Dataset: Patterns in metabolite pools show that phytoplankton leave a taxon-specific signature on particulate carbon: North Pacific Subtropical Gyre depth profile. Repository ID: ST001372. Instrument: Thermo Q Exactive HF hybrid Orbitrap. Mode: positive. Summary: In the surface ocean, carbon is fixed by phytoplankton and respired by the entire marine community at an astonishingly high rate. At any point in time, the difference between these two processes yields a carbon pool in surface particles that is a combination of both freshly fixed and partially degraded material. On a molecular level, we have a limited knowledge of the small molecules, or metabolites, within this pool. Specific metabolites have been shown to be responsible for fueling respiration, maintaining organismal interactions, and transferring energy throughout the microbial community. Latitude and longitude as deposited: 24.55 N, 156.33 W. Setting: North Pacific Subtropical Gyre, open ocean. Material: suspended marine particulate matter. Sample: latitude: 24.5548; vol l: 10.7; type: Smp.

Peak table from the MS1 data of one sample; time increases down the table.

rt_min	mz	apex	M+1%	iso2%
3.69	111.044	3.1e5	-	-
3.69	109.029	2.7e5	-	-
3.69	95.045	2.3e5	-	-
3.69	141.047	2.3e5	-	-
3.69	115.039	2.1e5	-	-
3.69	94.546	2.0e5	-	-
3.69	129.055	1.7e5	-	-
3.69	181.072	9.8e4	-	-
3.69	151.098	6.7e4	-	-
3.70	195.088	2.5e5	-	-
3.70	138.066	2.3e5	-	-
3.70	188.564	1.4e5	-	-
3.70	94.547	1.3e5	-	-
3.70	140.118	1.0e5	-	-
3.71	137.988	6.8e4	-	-
3.72	285.205	9.1e4	38	-
3.73	399.223	1.4e5	-	-
3.74	416.250	3.0e5	18	-
3.74	421.205	2.1e5	13	-
3.74	444.281	1.2e5	-	-
3.74	239.089	2.6e5	11	-
3.74	234.134	7.9e4	-	-
3.75	217.107	4.7e5	9	-
3.75	398.239	2.1e5	19	-
3.75	335.170	1.7e5	-	-
3.75	173.081	9.6e4	-	-
3.75	262.165	9.2e4	-	-
3.75	158.003	6.4e4	-	-
3.76	279.171	4.5e5	18	-
3.76	375.163	3.8e5	13	-
3.76	370.208	3.2e5	14	-
3.76	260.186	5.2e4	-	-
3.76	94.547	9.4e4	-	-
3.77	363.869	6.6e4	-	-
3.78	353.217	8.2e4	61	-
3.78	183.988	5.3e4	-	-
3.79	363.535	1.4e5	-	-
3.80	216.097	1.3e5	-	-
3.82	183.989	7.2e4	-	-
3.83	145.050	5.4e5	-	-
3.83	109.029	5.2e5	-	-
3.83	129.055	4.8e5	-	-
3.83	231.116	4.1e5	-	-
3.83	115.039	4.1e5	-	-
3.83	141.047	3.2e5	-	-
3.83	217.107	2.9e5	-	-
3.83	113.024	2.6e5	-	-
3.83	99.045	2.5e5	-	-
3.83	126.055	1.2e5	-	-
3.83	185.117	7.1e4	-	-
3.83	171.102	5.4e4	-	-
3.83	492.778	6.5e4	42	-
3.84	366.203	5.3e4	-	-
3.85	343.137	6.1e4	-	-
3.85	366.213	5.3e4	-	-
3.86	344.528	7.7e4	-	-
3.86	370.208	1.7e5	15	-
3.86	375.163	1.4e5	-	-
3.86	129.055	1.1e5	-	-
3.86	398.239	9.2e4	-	-
3.86	324.181	6.2e4	-	-
3.87	329.150	1.9e5	20	-
3.87	335.170	8.2e4	-	-
3.87	589.285	5.5e4	59	-
3.87	231.123	8.6e4	-	-
3.88	530.276	6.2e4	-	-
3.90	111.021	3.2e5	-	-
3.90	170.118	1.0e5	-	-
3.90	403.725	5.9e4	48	-
3.91	233.186	5.1e4	-	-
3.92	188.128	7.6e4	-	-
3.93	316.224	6.0e4	-	-
3.93	146.060	1.5e5	-	-
3.93	544.958	1.1e5	71	-
3.93	157.025	7.3e4	-	-
3.94	183.078	1.5e5	-	-
3.94	183.989	7.5e4	-	-
3.94	111.045	3.5e5	-	-
3.94	109.029	1.6e5	-	-
3.94	172.133	9.9e4	-	-
3.94	521.787	5.5e4	-	-
3.96	217.155	1.6e5	-	-
3.97	227.164	6.1e4	-	-
3.97	97.065	7.5e4	-	-
3.98	183.138	1.1e5	-	-
3.98	213.019	6.4e4	-	-
3.98	322.186	6.2e4	-	-
3.98	350.218	2.7e5	15	-
3.98	287.149	2.0e5	13	-
3.98	162.055	9.2e4	-	-
3.99	109.029	5.9e5	-	-
3.99	129.055	4.9e5	-	-
3.99	145.050	3.5e5	-	-
3.99	113.024	3.5e5	-	-
3.99	99.045	3.1e5	-	-
3.99	141.047	2.6e5	18	-
3.99	115.039	2.3e5	-	-
3.99	141.055	1.4e5	-	-
3.99	126.055	1.3e5	-	-
3.99	327.142	7.2e4	-	-
